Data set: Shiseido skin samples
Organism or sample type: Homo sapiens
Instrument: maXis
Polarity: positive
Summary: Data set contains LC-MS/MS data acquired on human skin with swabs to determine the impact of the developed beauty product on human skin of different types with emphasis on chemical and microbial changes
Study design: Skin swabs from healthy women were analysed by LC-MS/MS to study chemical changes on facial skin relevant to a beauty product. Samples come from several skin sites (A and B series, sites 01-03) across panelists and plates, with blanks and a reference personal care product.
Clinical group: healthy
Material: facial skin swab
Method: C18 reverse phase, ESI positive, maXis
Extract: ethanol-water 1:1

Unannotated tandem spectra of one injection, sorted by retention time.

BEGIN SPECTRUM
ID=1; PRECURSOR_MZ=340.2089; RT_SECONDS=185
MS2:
  133.0865 | 100
  89.0593 | 75
  177.1114 | 60
  283.1758 | 14
  102.0667 | 13
  155.0999 | 11
  124.0805 | 10
  134.0892 | 9
  239.1481 | 8
  265.1656 | 8
  178.1135 | 7
  90.0648 | 7
  131.0704 | 6
  199.1269 | 6
  107.0728 | 6
  221.1423 | 5
  327.2111 | 5
  133.1211 | 4
END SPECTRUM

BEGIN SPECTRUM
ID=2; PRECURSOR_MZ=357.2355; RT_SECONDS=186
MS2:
  133.0861 | 100
  89.0594 | 59
  337.1677 | 58
  177.1133 | 53
  251.0799 | 51
  351.1963 | 49
  277.0980 | 44
  166.0887 | 38
  340.2131 | 37
  254.1421 | 30
  340.7111 | 30
  240.1091 | 28
  233.0655 | 27
  218.0956 | 26
  283.1766 | 26
  207.0537 | 18
  217.1067 | 16
  307.1786 | 15
END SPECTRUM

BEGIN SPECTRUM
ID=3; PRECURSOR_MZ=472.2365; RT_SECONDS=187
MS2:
  472.2413 | 100
  469.2311 | 19
  133.0847 | 17
  261.1324 | 17
  305.1617 | 16
  89.0589 | 13
  285.1344 | 13
  349.1808 | 13
  217.1011 | 10
  470.2340 | 9
  347.1662 | 8
  469.7422 | 8
  109.0273 | 7
  251.0849 | 7
  470.7314 | 6
  437.2367 | 6
  435.2132 | 5
  262.1349 | 5
END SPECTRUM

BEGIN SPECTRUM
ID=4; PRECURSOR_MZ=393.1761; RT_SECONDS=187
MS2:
  370.1674 | 100
  391.1907 | 100
  212.0673 | 66
  136.0755 | 62
  187.1483 | 61
  376.6657 | 61
  245.0889 | 60
  371.6938 | 55
  210.1077 | 54
  371.9877 | 52
  227.1737 | 52
  251.0897 | 50
  375.1733 | 50
  237.0695 | 49
  376.9123 | 49
  383.0018 | 49
  304.1166 | 46
  159.0783 | 46
END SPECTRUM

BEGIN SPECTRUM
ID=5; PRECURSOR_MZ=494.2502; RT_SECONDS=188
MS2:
  494.2499 | 100
  491.2461 | 19
  491.7470 | 16
  349.1811 | 14
  261.1293 | 12
  305.1597 | 8
  217.1021 | 8
  393.2143 | 8
  492.2582 | 7
  479.2516 | 7
  151.0801 | 7
  437.2414 | 6
  467.2505 | 6
  159.0822 | 6
  340.1719 | 6
  481.2538 | 6
  109.0277 | 6
  438.2674 | 6
END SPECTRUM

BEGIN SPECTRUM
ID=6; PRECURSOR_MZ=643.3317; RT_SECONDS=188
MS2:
  643.3342 | 100
  641.3214 | 17
  625.3170 | 8
  435.2303 | 6
  640.3804 | 6
  153.0506 | 6
  491.2617 | 5
  640.8036 | 5
  156.0130 | 5
  316.1612 | 5
  277.0976 | 5
  614.7157 | 5
  557.7136 | 5
  109.0260 | 4
  283.1783 | 4
  622.8942 | 4
  574.1623 | 4
  286.0560 | 4
END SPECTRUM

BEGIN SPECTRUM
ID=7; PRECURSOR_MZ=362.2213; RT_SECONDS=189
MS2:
  133.0853 | 100
  89.0598 | 62
  177.1128 | 50
  283.1738 | 12
  221.1401 | 10
  155.0995 | 8
  134.0893 | 8
  327.2021 | 7
  102.0665 | 7
  90.0628 | 5
  175.0949 | 5
  265.1673 | 4
  107.0713 | 4
  284.1901 | 4
  239.1454 | 4
  195.1218 | 3
  178.1160 | 3
END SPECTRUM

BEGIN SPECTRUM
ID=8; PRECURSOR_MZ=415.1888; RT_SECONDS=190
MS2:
  392.1867 | 100
  392.6859 | 33
  381.1987 | 30
  251.0811 | 24
  277.0963 | 19
  393.1906 | 13
  233.0714 | 12
  384.2012 | 12
  381.7098 | 9
  321.1186 | 8
  207.0502 | 7
  189.0430 | 6
  211.0474 | 5
  196.0811 | 5
  296.8434 | 5
  144.0794 | 5
  322.1274 | 5
  336.0287 | 4
END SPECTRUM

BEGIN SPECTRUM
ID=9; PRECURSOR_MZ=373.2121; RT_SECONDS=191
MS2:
  89.0605 | 100
  133.0860 | 83
  177.1092 | 27
  373.2092 | 26
  267.8510 | 26
  195.1152 | 24
  273.0687 | 24
  271.0132 | 23
  210.1145 | 22
  135.0879 | 20
  355.9000 | 20
  118.9890 | 19
  367.2026 | 19
  354.8943 | 19
  258.9314 | 18
  349.1702 | 18
  355.0513 | 18
  262.1243 | 18
END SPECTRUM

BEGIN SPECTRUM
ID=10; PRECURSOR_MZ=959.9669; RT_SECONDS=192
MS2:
  959.9657 | 100
  578.9048 | 27
  497.1368 | 26
  681.7262 | 23
  720.0045 | 19
  394.7913 | 19
  359.1710 | 17
  885.0310 | 16
  878.7690 | 16
  726.3265 | 15
  438.2411 | 14
  533.9279 | 14
  917.2419 | 13
  245.1092 | 13
  658.6779 | 13
  710.7991 | 12
  722.2961 | 12
  327.1300 | 12
END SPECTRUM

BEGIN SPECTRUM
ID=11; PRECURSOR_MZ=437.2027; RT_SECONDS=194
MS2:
  414.2002 | 100
  414.7008 | 96
  403.2063 | 91
  403.7094 | 53
  415.2010 | 41
  277.0974 | 33
  233.0674 | 32
  370.1702 | 32
  207.0517 | 27
  251.0799 | 20
  219.0936 | 18
  385.0710 | 17
  322.9524 | 16
  152.0597 | 16
  406.1454 | 16
  228.9121 | 15
  372.9332 | 15
  371.1665 | 14
END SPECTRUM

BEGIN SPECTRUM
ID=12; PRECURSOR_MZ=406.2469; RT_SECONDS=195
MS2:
  133.0856 | 100
  177.1114 | 74
  89.0598 | 70
  221.1389 | 25
  155.0988 | 20
  199.1249 | 18
  102.0673 | 11
  164.1046 | 9
  283.1747 | 8
  134.0901 | 7
  124.0809 | 6
  327.2026 | 6
  265.1666 | 5
  90.0634 | 5
  131.0700 | 4
  239.1513 | 4
  243.1497 | 4
  107.0688 | 4
END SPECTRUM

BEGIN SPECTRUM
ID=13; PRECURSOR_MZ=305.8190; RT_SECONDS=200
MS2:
  305.8219 | 100
  251.0827 | 26
  233.0657 | 23
  262.1241 | 17
  148.0583 | 11
  240.1201 | 11
  174.0728 | 10
  189.0439 | 10
  145.0155 | 10
  271.1310 | 9
  248.1143 | 9
  258.9923 | 9
  151.0396 | 8
  211.0496 | 8
  218.0982 | 8
  130.0483 | 8
  249.1128 | 8
  181.0376 | 8
END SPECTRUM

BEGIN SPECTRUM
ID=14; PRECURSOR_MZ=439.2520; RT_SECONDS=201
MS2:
  89.0841 | 100
  133.1185 | 49
  431.9232 | 25
  207.1164 | 23
  371.3427 | 23
  196.1739 | 22
  342.7823 | 22
  265.2368 | 21
  311.1353 | 21
  398.2235 | 21
  188.1482 | 21
  199.1712 | 21
  388.1924 | 21
  134.1311 | 21
  223.2046 | 20
  177.1538 | 19
  243.0763 | 19
  232.1926 | 19
END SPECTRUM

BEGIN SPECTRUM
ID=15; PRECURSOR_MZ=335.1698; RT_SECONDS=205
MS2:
  335.1691 | 100
  333.0598 | 73
  277.0940 | 16
  251.0805 | 13
  233.0679 | 13
  189.0421 | 12
  89.0597 | 10
  321.1219 | 7
  259.0874 | 7
  328.1653 | 6
  133.0865 | 6
  196.0898 | 6
  218.0997 | 6
  240.1117 | 5
  262.1347 | 5
  315.1549 | 5
  306.1529 | 4
  130.0498 | 4
END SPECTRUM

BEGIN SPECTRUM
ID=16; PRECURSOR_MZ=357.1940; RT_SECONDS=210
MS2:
  133.0836 | 100
  89.0596 | 70
  177.1096 | 32
  175.0904 | 31
  87.0407 | 30
  174.0711 | 29
  189.0422 | 29
  240.1105 | 25
  234.0761 | 21
  146.0725 | 19
  221.1377 | 18
  137.0643 | 17
  155.0972 | 16
  176.0837 | 16
  80.0559 | 15
  249.1120 | 15
  227.1037 | 14
  251.0807 | 14
END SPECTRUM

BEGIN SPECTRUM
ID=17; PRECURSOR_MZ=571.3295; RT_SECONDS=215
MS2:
  133.0860 | 100
  89.0604 | 62
  177.1137 | 48
  283.1736 | 25
  188.1007 | 22
  221.1386 | 18
  393.2102 | 17
  568.3337 | 17
  144.0747 | 12
  210.1214 | 12
  134.0886 | 10
  252.1664 | 10
  107.0679 | 10
  175.0926 | 10
  305.1617 | 10
  276.1585 | 10
  131.0721 | 10
  265.1649 | 9
END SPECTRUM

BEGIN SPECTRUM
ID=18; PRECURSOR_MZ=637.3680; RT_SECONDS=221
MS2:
  133.0846 | 100
  177.1139 | 94
  89.0645 | 79
  637.3666 | 54
  252.1727 | 36
  339.2024 | 35
  175.1010 | 31
  210.1168 | 31
  611.3209 | 30
  102.0704 | 30
  135.0898 | 29
  393.2091 | 28
  441.2534 | 28
  450.1478 | 28
  426.8479 | 27
  442.7304 | 27
  156.0793 | 26
  195.1185 | 26
END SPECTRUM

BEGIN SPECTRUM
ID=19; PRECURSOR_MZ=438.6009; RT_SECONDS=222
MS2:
  133.0851 | 100
  177.1121 | 80
  89.0604 | 59
  221.1381 | 31
  283.1770 | 12
  117.0899 | 12
  327.1971 | 12
  265.1619 | 11
  239.1451 | 11
  134.0908 | 11
  219.1213 | 11
  188.1048 | 9
  210.1183 | 9
  166.0879 | 8
  115.0741 | 8
  168.1086 | 8
  232.1348 | 7
  144.0762 | 7
END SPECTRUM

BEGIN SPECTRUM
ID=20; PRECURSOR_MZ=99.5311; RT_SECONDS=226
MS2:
  97.0288 | 100
  79.0170 | 97
  88.0256 | 84
  89.0251 | 34
END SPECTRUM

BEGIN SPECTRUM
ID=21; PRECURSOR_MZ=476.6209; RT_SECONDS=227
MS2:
  133.0856 | 100
  177.1120 | 86
  221.1359 | 26
  89.0615 | 23
  283.1778 | 16
  102.0674 | 16
  265.1625 | 11
  175.0909 | 11
  155.0987 | 11
  327.2009 | 10
  243.1847 | 9
  427.2133 | 9
  428.8488 | 9
  196.1260 | 8
  107.0732 | 7
  117.0900 | 7
  422.9491 | 7
  131.0764 | 6
END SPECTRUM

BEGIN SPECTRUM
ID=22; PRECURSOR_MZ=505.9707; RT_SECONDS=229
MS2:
  89.0600 | 100
  133.0880 | 95
  177.1134 | 74
  221.1401 | 63
  283.1749 | 35
  195.1217 | 30
  428.8465 | 24
  175.0971 | 24
  386.8013 | 21
  335.8494 | 21
  350.9301 | 19
  486.7657 | 19
  486.9677 | 19
  389.8474 | 18
  307.8412 | 18
  199.1220 | 18
  119.0872 | 17
  90.0620 | 16
END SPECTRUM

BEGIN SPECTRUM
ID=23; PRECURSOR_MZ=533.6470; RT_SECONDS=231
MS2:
  133.0850 | 100
  89.0609 | 70
  177.1128 | 69
  221.1416 | 33
  327.1946 | 20
  107.0676 | 16
  131.0730 | 15
  90.0621 | 14
  117.0895 | 14
  168.1091 | 14
  199.1244 | 14
  267.1814 | 13
  157.0860 | 11
  265.1649 | 11
  219.1268 | 10
  134.0887 | 9
  391.1992 | 9
  133.1507 | 8
END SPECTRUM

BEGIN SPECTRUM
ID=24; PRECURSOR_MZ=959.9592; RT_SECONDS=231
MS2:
  959.9656 | 100
  958.0028 | 16
  494.1108 | 14
  780.5579 | 13
  664.0831 | 13
  675.9838 | 12
  517.1261 | 11
  939.0022 | 11
  941.4852 | 11
  549.8098 | 10
  463.1066 | 9
  521.6508 | 9
  665.5244 | 9
  845.2811 | 9
  285.1693 | 9
  319.1228 | 9
  909.6632 | 9
  480.4802 | 9
END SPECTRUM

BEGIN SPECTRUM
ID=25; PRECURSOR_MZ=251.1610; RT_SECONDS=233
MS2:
  251.1618 | 100
  234.9507 | 21
  216.9442 | 6
  109.9434 | 5
  191.1163 | 4
  136.1200 | 4
  164.0614 | 4
  232.9270 | 4
  101.0644 | 3
END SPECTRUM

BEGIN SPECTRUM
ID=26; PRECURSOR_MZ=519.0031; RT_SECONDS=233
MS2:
  507.5005 | 100
  366.1921 | 43
  366.8689 | 40
  493.4854 | 39
  454.9337 | 38
  506.2580 | 34
  342.9034 | 31
  409.1929 | 31
  320.7982 | 30
  480.4973 | 28
  467.9025 | 27
  411.9425 | 27
  410.1827 | 26
  433.9381 | 26
  247.9298 | 25
  345.2975 | 23
  261.1187 | 23
  507.9767 | 23
END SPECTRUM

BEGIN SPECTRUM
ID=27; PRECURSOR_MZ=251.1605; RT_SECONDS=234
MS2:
  251.1615 | 100
  234.9495 | 23
  241.9419 | 4
  147.1174 | 3
  155.1386 | 3
  216.9442 | 3
  125.0947 | 3
  234.2183 | 3
  193.9462 | 2
  196.8595 | 2
  234.1442 | 2
  184.0448 | 2
  230.9236 | 2
  233.1460 | 2
  191.9416 | 2
  195.0486 | 1
  228.9313 | 1
END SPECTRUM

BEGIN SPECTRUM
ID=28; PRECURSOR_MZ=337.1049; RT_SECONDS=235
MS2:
  337.1073 | 100
  264.1159 | 16
  318.9169 | 16
  171.1238 | 14
  260.9661 | 14
  303.0343 | 13
  202.1082 | 12
  320.1942 | 12
  291.1559 | 8
  198.1851 | 8
  321.1156 | 8
  319.1818 | 6
  321.2049 | 5
  335.2165 | 3
END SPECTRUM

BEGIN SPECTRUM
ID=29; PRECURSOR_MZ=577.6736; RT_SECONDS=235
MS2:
  133.0866 | 100
  177.1170 | 37
  89.0600 | 37
  199.1409 | 23
  428.8560 | 18
  309.2102 | 16
  234.1230 | 16
  176.0951 | 15
  283.1736 | 14
  547.8238 | 14
  117.0868 | 13
  143.0699 | 13
  537.2703 | 13
  273.1113 | 13
  221.1391 | 12
  97.0646 | 11
  305.1417 | 11
  552.0330 | 11
END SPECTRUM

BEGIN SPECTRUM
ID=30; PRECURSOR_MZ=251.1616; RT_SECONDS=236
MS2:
  251.1612 | 100
  234.9554 | 21
  209.9518 | 7
  227.9603 | 7
  198.9310 | 6
  232.9217 | 6
  165.0111 | 6
  243.0521 | 5
  241.8904 | 5
  217.9459 | 4
  249.1496 | 4
  215.9779 | 4
  216.9372 | 4
  222.9248 | 3
END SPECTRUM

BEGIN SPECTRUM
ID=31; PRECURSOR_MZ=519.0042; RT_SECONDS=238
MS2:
  507.4973 | 100
  498.4892 | 27
  133.0837 | 24
  162.0672 | 20
  178.1184 | 17
  498.5424 | 16
  515.9546 | 13
  145.0789 | 12
  262.8375 | 12
  324.0718 | 12
  137.0654 | 12
  409.9161 | 12
  414.8113 | 12
  107.0459 | 11
  430.3378 | 11
  91.0545 | 10
  89.0691 | 10
  413.7198 | 10
END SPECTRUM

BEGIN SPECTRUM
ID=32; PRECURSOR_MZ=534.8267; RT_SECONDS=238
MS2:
  133.0881 | 100
  89.0610 | 82
  221.1335 | 64
  177.1113 | 51
  293.1461 | 35
  434.1633 | 27
  503.3013 | 27
  459.8427 | 27
  508.1546 | 27
  145.0878 | 26
  262.1216 | 26
  134.0917 | 25
  137.0611 | 24
  103.0403 | 24
  481.2657 | 24
  233.0578 | 23
  430.3337 | 23
  168.0682 | 22
END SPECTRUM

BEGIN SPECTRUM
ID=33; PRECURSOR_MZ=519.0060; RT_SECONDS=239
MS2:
  507.4947 | 100
  508.0040 | 32
  498.4944 | 29
  315.1053 | 28
  515.8212 | 28
  451.9705 | 26
  471.1320 | 24
  516.5312 | 24
  516.2921 | 23
  271.2181 | 23
  75.0435 | 21
  163.0769 | 21
  249.0079 | 21
  479.0556 | 21
  392.9532 | 20
  178.1174 | 19
  413.1180 | 19
  443.7698 | 19
END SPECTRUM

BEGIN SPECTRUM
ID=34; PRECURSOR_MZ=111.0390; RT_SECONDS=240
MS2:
  88.0210 | 100
  97.0279 | 43
  100.0304 | 38
  79.0165 | 33
  87.0024 | 30
  99.1046 | 10
  74.9727 | 3
END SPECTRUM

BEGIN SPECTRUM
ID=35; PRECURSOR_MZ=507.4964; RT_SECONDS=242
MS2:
  507.4978 | 100
  498.4971 | 39
  262.1327 | 26
  499.0106 | 21
  501.8682 | 16
  118.0973 | 16
  501.2546 | 16
  188.9922 | 16
  240.1228 | 15
  342.7055 | 15
  250.9228 | 13
  504.5567 | 13
  452.8292 | 12
  87.0404 | 12
  486.8632 | 11
  241.0485 | 11
  401.0412 | 11
  454.7983 | 11
END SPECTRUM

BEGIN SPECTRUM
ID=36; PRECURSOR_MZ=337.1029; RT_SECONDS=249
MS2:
  337.1079 | 100
  335.2173 | 51
  137.0519 | 25
  204.9939 | 22
  313.9459 | 19
  284.0807 | 17
  307.0302 | 16
  191.0409 | 16
  318.0631 | 15
  207.0552 | 13
  291.9146 | 9
  245.8723 | 3
END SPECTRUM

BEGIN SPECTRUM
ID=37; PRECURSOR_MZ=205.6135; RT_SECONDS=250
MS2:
  185.1021 | 100
  194.1138 | 48
  153.0212 | 39
  179.0716 | 35
  188.9761 | 28
  178.1218 | 24
  189.0991 | 24
  110.9729 | 24
  141.1311 | 18
END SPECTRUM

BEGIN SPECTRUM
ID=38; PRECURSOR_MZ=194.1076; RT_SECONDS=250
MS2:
  177.1252 | 100
  174.9827 | 73
  172.9688 | 66
  176.9706 | 63
  133.0653 | 52
  135.0411 | 43
  107.0876 | 35
  154.0649 | 35
  107.0488 | 30
END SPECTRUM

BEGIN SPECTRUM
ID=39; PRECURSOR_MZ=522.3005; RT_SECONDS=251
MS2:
  522.2930 | 100
  507.4952 | 73
  133.0845 | 72
  103.0741 | 56
  177.1104 | 52
  305.2784 | 40
  519.5257 | 38
  104.0775 | 37
  498.5018 | 35
  442.4839 | 34
  472.9827 | 34
  508.5050 | 32
  519.8101 | 32
  390.8454 | 32
  280.0984 | 31
  254.9698 | 30
  263.0865 | 30
  461.8159 | 29
END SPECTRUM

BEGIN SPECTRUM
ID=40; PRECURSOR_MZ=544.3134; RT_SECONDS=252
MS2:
  544.3173 | 100
  542.3160 | 29
  369.1954 | 28
  240.1450 | 28
  103.0770 | 26
  541.3221 | 26
  541.8284 | 25
  370.1391 | 23
  131.0688 | 23
  166.0956 | 23
  309.1843 | 21
  456.5282 | 20
  477.4868 | 19
  329.1469 | 19
  423.1974 | 18
  525.1859 | 18
  507.5020 | 18
  181.0491 | 18
END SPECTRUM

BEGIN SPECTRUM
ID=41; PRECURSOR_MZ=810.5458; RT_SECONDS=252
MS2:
  810.5429 | 100
  684.3472 | 32
  370.2104 | 31
  191.0691 | 29
  441.4032 | 27
  576.7446 | 25
  745.4056 | 25
  807.4315 | 25
  729.7744 | 24
  741.8706 | 22
  338.1115 | 21
  763.2089 | 21
  592.3834 | 20
  521.7759 | 20
  463.7917 | 19
  604.1188 | 19
  792.2899 | 19
  706.3606 | 19
END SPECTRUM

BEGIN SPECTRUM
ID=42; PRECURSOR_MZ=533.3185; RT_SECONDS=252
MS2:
  103.0734 | 100
  173.0998 | 84
  478.7785 | 55
  353.0571 | 54
  473.8139 | 51
  519.5068 | 51
  370.8907 | 51
  530.3115 | 45
  496.4802 | 45
  247.0888 | 43
  530.2714 | 42
  463.2090 | 41
  171.0986 | 40
  386.8290 | 38
  147.1000 | 37
  162.1219 | 37
  531.3367 | 37
  329.9743 | 36
END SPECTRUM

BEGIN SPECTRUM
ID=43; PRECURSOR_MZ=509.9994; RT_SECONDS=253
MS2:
  507.4966 | 100
  89.0601 | 71
  133.0881 | 60
  498.5070 | 49
  324.1790 | 36
  95.0132 | 34
  177.1178 | 33
  470.1826 | 32
  508.1220 | 30
  311.9673 | 29
  481.2584 | 26
  424.9707 | 24
  285.1205 | 24
  167.0647 | 23
  499.0173 | 23
  179.1220 | 22
  188.0971 | 22
  250.0587 | 22
END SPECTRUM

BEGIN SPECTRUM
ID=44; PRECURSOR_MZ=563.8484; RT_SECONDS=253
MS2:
  563.8488 | 100
  103.0764 | 75
  147.0984 | 63
  195.1110 | 61
  133.0813 | 60
  117.0902 | 56
  221.1356 | 46
  390.2263 | 39
  247.1412 | 37
  107.0448 | 36
  545.1249 | 36
  465.1771 | 36
  551.0668 | 35
  283.1828 | 34
  235.1543 | 34
  367.8600 | 33
  209.1440 | 32
  360.6564 | 32
END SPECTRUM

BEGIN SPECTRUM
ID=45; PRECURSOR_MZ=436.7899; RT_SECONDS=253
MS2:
  435.2696 | 100
  417.2661 | 49
  177.1120 | 46
  435.2213 | 45
  253.2728 | 43
  231.9461 | 37
  253.1535 | 36
  269.9206 | 33
  195.0145 | 31
  103.0722 | 31
  205.1422 | 29
  237.1190 | 29
  276.0934 | 27
  283.1760 | 26
  417.8463 | 26
  104.0791 | 25
  165.1176 | 25
  177.0854 | 25
END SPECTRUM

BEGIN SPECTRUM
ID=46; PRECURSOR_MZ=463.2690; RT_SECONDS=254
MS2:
  463.2713 | 100
  103.0750 | 39
  460.7669 | 32
  147.1010 | 25
  461.2538 | 22
  191.1292 | 18
  446.8439 | 13
  121.0958 | 13
  224.1398 | 12
  156.0811 | 12
  89.0563 | 12
  368.8872 | 12
  460.2654 | 12
  368.8128 | 11
  439.8322 | 11
  350.8737 | 11
  407.9002 | 11
  232.1426 | 10
END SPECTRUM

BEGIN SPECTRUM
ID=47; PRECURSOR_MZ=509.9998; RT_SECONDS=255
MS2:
  507.5015 | 100
  498.4890 | 75
  133.0863 | 33
  153.0850 | 30
  508.0002 | 28
  480.4726 | 27
  158.9778 | 25
  167.0693 | 24
  404.4872 | 24
  484.8121 | 24
  431.9069 | 23
  451.9504 | 23
  496.5938 | 22
  238.1378 | 22
  359.1537 | 21
  266.0639 | 20
  226.9949 | 20
  317.9319 | 20
END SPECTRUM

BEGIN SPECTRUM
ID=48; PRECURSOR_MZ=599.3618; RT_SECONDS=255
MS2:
  103.0767 | 100
  399.8790 | 30
  177.1137 | 30
  87.0422 | 30
  456.2667 | 29
  166.0911 | 29
  162.1239 | 27
  164.1230 | 27
  133.0838 | 26
  388.8816 | 26
  246.1384 | 26
  353.3684 | 25
  280.8530 | 25
  487.3114 | 24
  416.8515 | 23
  180.0996 | 23
  378.8603 | 23
  318.1746 | 22
END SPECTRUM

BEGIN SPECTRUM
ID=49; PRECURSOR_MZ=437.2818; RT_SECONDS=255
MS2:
  435.1660 | 100
  147.0965 | 85
  103.0744 | 78
  133.0841 | 62
  117.0902 | 50
  421.8922 | 47
  268.1609 | 46
  297.1953 | 44
  309.0532 | 44
  202.1056 | 41
  258.1714 | 40
  204.1389 | 40
  322.9139 | 40
  210.1259 | 40
  419.9734 | 40
  235.1373 | 38
  434.9972 | 38
  370.2268 | 37
END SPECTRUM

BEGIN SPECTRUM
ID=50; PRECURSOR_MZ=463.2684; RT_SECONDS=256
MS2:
  463.2703 | 100
  103.0751 | 34
  129.0909 | 22
  428.8514 | 20
  446.8638 | 19
  177.1132 | 14
  207.1211 | 14
  191.1299 | 13
  458.9920 | 13
  271.1426 | 13
  148.1105 | 13
  104.0773 | 12
  262.1246 | 12
  381.8758 | 12
  233.0672 | 12
  308.9167 | 11
  457.9741 | 11
  156.0745 | 11
END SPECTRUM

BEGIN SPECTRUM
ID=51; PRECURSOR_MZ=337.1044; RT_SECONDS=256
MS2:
  337.1071 | 100
  290.9036 | 18
  99.0439 | 13
  163.1564 | 12
  287.8725 | 12
  305.9373 | 12
  298.9118 | 11
  335.1809 | 11
  269.9277 | 11
  335.0610 | 10
  133.0909 | 10
  279.1004 | 10
  169.0843 | 9
  335.2060 | 8
  317.2091 | 8
  236.1626 | 7
  250.9332 | 7
  101.0620 | 3
END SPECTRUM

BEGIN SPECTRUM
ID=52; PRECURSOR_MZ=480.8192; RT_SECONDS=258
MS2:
  161.1171 | 100
  103.0754 | 83
  268.1597 | 76
  147.1004 | 71
  191.1264 | 71
  374.8211 | 70
  139.0788 | 66
  219.0818 | 66
  221.1433 | 66
  117.0923 | 63
  456.9150 | 61
  479.2467 | 60
  232.1864 | 60
  247.0755 | 58
  270.8185 | 58
  86.0691 | 54
  246.1505 | 54
  329.2013 | 53
END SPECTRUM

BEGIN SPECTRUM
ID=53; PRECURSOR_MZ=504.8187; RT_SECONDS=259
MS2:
  103.0749 | 100
  147.1017 | 72
  133.0830 | 42
  101.0759 | 37
  474.8431 | 36
  475.0857 | 36
  88.0405 | 32
  173.1160 | 30
  206.9916 | 27
  191.1258 | 26
  267.1843 | 26
  134.0884 | 25
  503.2225 | 25
  187.1104 | 25
  221.1368 | 24
  389.8410 | 23
  502.8398 | 23
  240.0654 | 22
END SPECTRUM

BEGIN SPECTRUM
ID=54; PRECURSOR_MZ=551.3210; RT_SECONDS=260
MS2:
  551.3250 | 100
  548.8475 | 31
  103.0761 | 18
  548.3160 | 11
  147.0996 | 10
  526.9935 | 9
  549.3342 | 9
  133.0871 | 6
  177.1094 | 6
  202.1165 | 6
  89.0612 | 5
  439.1376 | 5
  473.8620 | 5
  241.1195 | 5
  178.8957 | 5
  117.0882 | 5
  340.2349 | 4
  544.5721 | 4
END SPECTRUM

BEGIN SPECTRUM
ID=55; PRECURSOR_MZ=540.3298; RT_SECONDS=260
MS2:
  103.0765 | 100
  147.1017 | 62
  133.0854 | 50
  177.1154 | 42
  181.0883 | 32
  117.0902 | 24
  89.0582 | 24
  479.3003 | 22
  395.9720 | 21
  237.1358 | 19
  498.9866 | 19
  129.0941 | 19
  411.8030 | 19
  338.2918 | 18
  498.5145 | 18
  113.0606 | 18
  517.7540 | 17
  462.9486 | 16
END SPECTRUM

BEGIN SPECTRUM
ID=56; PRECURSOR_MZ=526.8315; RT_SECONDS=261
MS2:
  523.6207 | 100
  147.0990 | 96
  103.0752 | 95
  133.0840 | 64
  161.1157 | 60
  87.0440 | 58
  426.3546 | 48
  261.1519 | 48
  320.1071 | 46
  177.1182 | 45
  89.0615 | 43
  280.1351 | 43
  273.1315 | 40
  327.1953 | 40
  523.5203 | 40
  496.3864 | 39
  133.1218 | 39
  158.0914 | 39
END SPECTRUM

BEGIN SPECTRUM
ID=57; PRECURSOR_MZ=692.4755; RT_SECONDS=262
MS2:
  692.4820 | 100
  443.3003 | 23
  588.8303 | 22
  492.7972 | 21
  571.9268 | 21
  454.0974 | 20
  303.0901 | 18
  202.1039 | 18
  350.8315 | 17
  683.3801 | 17
  103.0752 | 17
  131.0691 | 16
  319.8931 | 16
  402.2130 | 16
  333.1669 | 15
  176.0954 | 15
  477.7575 | 15
  528.3027 | 15
END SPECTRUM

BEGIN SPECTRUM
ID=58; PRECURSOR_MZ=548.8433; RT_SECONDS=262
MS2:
  103.0759 | 100
  476.3291 | 50
  437.7970 | 42
  265.0804 | 39
  133.0883 | 37
  535.8445 | 29
  101.1046 | 29
  496.1288 | 29
  527.4994 | 26
  407.3461 | 25
  547.3295 | 25
  453.8220 | 25
  199.1250 | 24
  223.1582 | 24
  235.1510 | 23
  408.8487 | 23
  368.0162 | 23
  332.8793 | 22
END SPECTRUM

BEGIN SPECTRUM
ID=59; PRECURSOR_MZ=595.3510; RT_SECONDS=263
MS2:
  595.3478 | 100
  103.0736 | 25
  592.8575 | 23
  592.3358 | 17
  147.1018 | 17
  593.3683 | 13
  177.1158 | 13
  388.7679 | 10
  117.0904 | 10
  353.2139 | 9
  579.3107 | 9
  143.0872 | 8
  161.1227 | 8
  177.1436 | 8
  412.3147 | 8
  457.8973 | 8
  335.1398 | 8
  132.1112 | 7
END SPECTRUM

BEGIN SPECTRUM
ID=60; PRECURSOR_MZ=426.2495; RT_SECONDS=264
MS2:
  426.2485 | 100
  103.0739 | 50
  424.2672 | 34
  147.1013 | 34
  117.0907 | 29
  151.0785 | 13
  199.0984 | 12
  335.3802 | 12
  276.1490 | 12
  379.4242 | 12
  216.1331 | 11
  175.0998 | 11
  173.1153 | 10
  293.1703 | 10
  165.1118 | 10
  147.1257 | 10
  213.0943 | 10
  402.3350 | 10
END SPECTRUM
